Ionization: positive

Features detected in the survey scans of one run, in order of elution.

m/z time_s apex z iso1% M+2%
112.023 331 1.8e1 - - -
100.015 331 6.1e0 - - -
331.083 332 2.3e1 - - -
711.209 332 1.2e1 - - -
117.936 332 4.1e0 - - -
115.974 333 1.6e1 - - -
850.217 333 6.1e0 - - -
557.178 334 2.4e1 - - -
114.979 334 9.1e0 - - -
159.977 335 1.1e1 - - -
130.973 335 4.4e1 - - -
107.072 335 5.1e0 - - -
155.008 337 3.6e1 - - -
100.512 338 1.2e1 - - -
128.958 338 4.3e1 - - -
159.972 339 1.1e1 - - -
419.149 339 1.4e1 - - -
102.032 339 6.1e0 - - -
169.983 340 1.3e1 - - -
137.992 340 4.1e0 - - -
186.965 340 2.7e1 - - -
111.984 340 1.6e1 - - -
769.218 340 1.2e1 - - -
437.180 341 1.3e1 - - -
739.228 341 6.6e0 - - -
567.174 341 3.5e1 - - -
182.991 341 2.3e1 - - -
112.960 341 8.7e0 - - -
112.021 342 2.5e1 - - -
391.297 342 5.1e0 - - -
737.152 342 4.1e0 - - -
493.138 343 1.6e1 - - -
641.186 343 6.1e0 - - -
107.075 343 6.1e0 - - -
771.235 344 3.9e1 - - -
772.213 344 1.9e1 - - -
110.024 344 1.6e1 - - -
102.512 344 5.1e0 - - -
102.015 344 4.1e0 - - -
169.984 345 1.2e1 - - -
182.995 346 3.0e1 - - -
111.991 346 1.5e1 - - -
143.961 346 1.2e1 - - -
688.238 346 6.1e0 - - -
158.003 347 1.2e1 - - -
184.002 347 7.6e0 - - -
759.215 349 7.1e0 - - -
100.512 349 1.4e1 - - -
149.961 349 5.6e0 - - -
831.196 350 1.2e1 - - -
331.228 350 5.1e0 - - -
177.063 350 7.1e0 - - -
102.039 351 4.1e0 - - -
112.519 351 5.1e0 - - -
185.997 352 1.5e1 - - -
111.521 352 8.1e0 - - -
241.904 353 6.1e0 - - -
165.986 354 4.1e0 - - -
145.934 355 6.3e0 - - -
201.018 356 2.6e1 - - -
358.156 356 2.2e1 - - -
142.968 356 1.2e1 - - -
115.969 358 2.0e1 - - -
100.514 358 1.3e1 - - -
211.141 359 3.6e1 - - -
185.991 359 1.7e1 - - -
130.014 359 6.1e0 - - -
117.959 360 9.2e0 - - -
1123.191 361 4.1e0 - - -
233.080 362 4.1e0 - - -
469.127 362 2.1e1 - - -
169.980 362 1.0e1 - - -
115.975 363 1.1e1 - - -
128.956 364 4.3e1 - - -
111.988 364 2.2e1 - - -
258.895 364 7.1e0 - - -
527.165 364 7.1e0 - - -
172.012 364 6.1e0 - - -
155.005 365 4.2e1 - - -
143.964 365 1.2e1 - - -
147.976 365 6.1e0 - - -
110.023 365 2.0e1 - - -
671.208 366 1.7e1 - - -
331.095 366 1.4e1 - - -
629.135 366 1.8e1 - - -
130.010 366 8.1e0 - - -
102.024 366 5.8e0 - - -
176.986 366 4.1e0 - - -
159.974 367 9.5e0 - - -
130.973 367 4.3e1 - - -
509.153 367 9.1e0 - - -
149.958 367 7.6e0 - - -
100.017 367 6.1e0 - - -
126.960 367 5.1e0 - - -
111.987 368 2.8e1 - - -
143.971 369 1.2e1 - - -
172.006 369 1.1e1 - - -
185.994 369 1.8e1 - - -
211.145 370 8.1e0 - - -
156.980 371 8.1e0 - - -
100.512 372 1.4e1 - - -
570.355 372 8.1e0 - - -
158.010 372 1.9e1 - - -
165.994 372 4.1e0 - - -
110.023 373 2.0e1 - - -
117.938 373 7.1e0 - - -
126.973 373 6.1e0 - - -
155.005 374 3.8e1 - - -
169.985 374 1.1e1 - - -
145.978 374 6.1e0 - - -
156.969 375 4.1e0 - - -
689.242 377 3.3e1 - - -
159.975 377 1.4e1 - - -
139.971 377 1.3e1 - - -
201.016 377 3.0e1 - - -
107.075 377 4.1e0 - - -
430.138 378 3.5e1 - - -
179.146 378 2.6e1 - - -
100.012 378 5.1e0 - - -
669.193 379 2.2e1 - - -
112.522 379 6.1e0 - - -
236.957 380 4.1e0 - - -
112.019 380 2.7e1 - - -
115.971 381 2.0e1 - - -
149.952 381 7.1e0 - - -
153.983 381 4.1e0 - - -
101.011 382 4.1e0 - - -
126.963 383 5.1e0 - - -
110.022 383 2.4e1 - - -
158.008 383 1.1e1 - - -
547.298 384 2.1e1 - - -
832.153 384 1.3e1 - - -
779.216 385 8.1e0 - - -
107.075 385 6.1e0 - - -
169.988 386 1.2e1 - - -
241.895 386 1.1e1 - - -
112.966 386 7.1e0 - - -
186.962 387 3.5e1 - - -
159.972 387 1.1e1 - - -
130.015 387 6.1e0 - - -
391.281 387 6.1e0 - - -
102.097 388 3.3e1 - - -
156.018 388 6.1e0 - - -
100.514 388 2.0e1 - - -
202.023 388 5.1e0 - - -
182.990 389 2.7e1 - - -
729.222 389 1.8e1 - - -
269.147 389 6.1e0 - - -
112.962 390 1.3e1 - - -
141.001 390 6.1e0 - - -
185.993 391 1.8e1 - - -
169.983 392 1.4e1 - - -
115.972 392 1.2e1 - - -
142.973 392 8.1e0 - - -
187.955 393 5.1e0 - - -
241.894 395 1.4e1 - - -
113.021 395 5.1e0 - - -
102.036 395 4.5e0 - - -
111.525 395 1.0e1 - - -
114.977 398 1.2e1 - - -
145.933 398 7.5e0 - - -
102.013 398 7.1e0 - - -
201.016 398 2.8e1 - - -
100.512 399 2.0e1 1 15 -
149.967 399 5.1e0 - - -
143.965 399 1.0e1 - - -
391.302 400 9.1e0 - - -
549.324 400 1.3e1 - - -
236.947 400 1.0e1 - - -
224.001 400 4.1e0 - - -
169.984 401 1.2e1 - - -
143.959 402 1.3e1 - - -
180.996 402 4.1e0 - - -
114.965 402 5.1e0 - - -
100.018 402 5.1e0 - - -
158.006 403 1.2e1 - - -
186.970 403 2.5e1 - - -
129.958 404 5.1e0 - - -
121.125 404 5.4e0 - - -
139.993 405 1.4e1 - - -
149.960 405 9.1e0 - - -
138.981 405 4.1e0 - - -
185.990 405 2.2e1 - - -
127.975 406 6.1e0 - - -
241.891 407 9.1e0 - - -
822.314 407 4.1e0 - - -
186.964 407 3.2e1 - - -
111.990 407 1.9e1 - - -
155.003 408 3.5e1 - - -
201.017 408 3.1e1 - - -
145.929 408 6.4e0 - - -
141.002 408 6.1e0 - - -
242.893 408 5.1e0 - - -
147.971 409 5.1e0 - - -
115.972 409 1.7e1 - - -
112.973 409 1.3e1 - - -
117.941 414 8.1e0 - - -
137.994 415 8.1e0 - - -
153.012 415 7.1e0 - - -
155.980 415 6.1e0 - - -
